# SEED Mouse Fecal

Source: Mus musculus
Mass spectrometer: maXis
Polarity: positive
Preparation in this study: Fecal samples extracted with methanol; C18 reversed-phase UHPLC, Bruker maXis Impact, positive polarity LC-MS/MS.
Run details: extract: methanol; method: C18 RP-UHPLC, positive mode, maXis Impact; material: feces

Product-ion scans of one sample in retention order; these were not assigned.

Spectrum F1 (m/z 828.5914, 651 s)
70-100%: 828.5921
0-10%: 99.0848, 117.0959, 123.0473, 157.1283, 175.1394, 505.3459, 534.3643, 621.4364, 779.8927

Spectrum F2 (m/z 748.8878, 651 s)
70-100%: 446.3033, 504.3492, 737.5312, 745.1956, 745.5275
30-70%: 388.2596, 389.2676, 409.2846, 417.2834, 438.3045, 447.3132, 467.3276, 475.3260, 562.3918, 563.3954, 621.4457, 679.4870, 745.8688

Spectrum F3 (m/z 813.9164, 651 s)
70-100%: 813.9161
0-10%: 99.0844, 115.0802, 157.1288, 175.1404, 439.2962, 468.3192, 475.3251, 504.3502, 750.2020, 764.8843, 765.2148, 765.5463, 765.8855, 810.5652

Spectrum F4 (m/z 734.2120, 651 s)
70-100%: 686.8297, 687.1631, 687.4999
30-70%: 117.0951, 380.2634, 395.2669, 419.2791, 438.3044, 447.3121, 453.3119, 467.3290, 482.3342, 505.3566, 511.3572, 540.3773, 621.4451, 679.4888, 709.5017

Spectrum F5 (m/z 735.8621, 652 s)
70-100%: 735.8614
0-10%: 117.0953, 175.1391, 380.2603, 389.2663, 419.2782, 424.2863, 438.3035, 447.3102, 453.3101, 467.3268, 482.3321, 505.3537, 511.3577, 621.4445, 679.4894, 687.1603, 687.4969

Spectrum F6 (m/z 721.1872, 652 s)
70-100%: 721.1858
0-10%: 117.0951, 389.2649, 402.2733, 431.2944, 433.2971, 438.3035, 447.3112, 460.3221, 467.3259, 505.3544, 563.3974, 621.4428, 718.4998, 718.7496, 718.9997, 719.2501, 719.5029

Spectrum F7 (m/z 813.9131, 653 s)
70-100%: 813.9133
0-10%: 99.0843, 117.0959, 765.2156

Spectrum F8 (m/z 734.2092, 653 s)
70-100%: 117.0950, 389.2669, 424.2869, 438.3047, 453.3095, 467.3268, 482.3325, 511.3535, 621.4432, 679.4849, 686.8283, 687.1632, 687.4963
30-70%: 395.2662, 409.2816, 496.3492, 505.3517, 563.3981

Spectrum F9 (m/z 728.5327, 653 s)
70-100%: 395.2647, 409.2830, 424.2878, 438.3032, 453.3102, 482.3307, 511.3543
30-70%: 117.0954, 366.2445, 380.2591, 419.2765, 447.3093, 453.8115, 467.3264, 482.8335, 496.3461, 505.3525, 540.3760

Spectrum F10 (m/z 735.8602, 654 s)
70-100%: 735.8600
0-10%: 117.0947, 389.2648, 395.2641, 409.2807, 424.2869, 438.3031, 447.3102, 453.3104, 467.3257, 482.3310, 496.3474, 511.3524, 621.4412

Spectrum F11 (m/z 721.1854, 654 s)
70-100%: 721.1838
0-10%: 117.0952, 175.1391, 402.2729, 409.2793, 431.2964, 438.3026, 447.3085, 460.3152, 467.3248, 489.3376, 505.3516, 679.4875, 718.4974, 718.7474, 718.9984, 719.2502, 719.4966

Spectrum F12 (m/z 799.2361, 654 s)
70-100%: 799.2356
0-10%: 117.0956, 157.1274, 175.1387, 490.3281, 519.3503, 548.3742, 750.5364, 750.8662
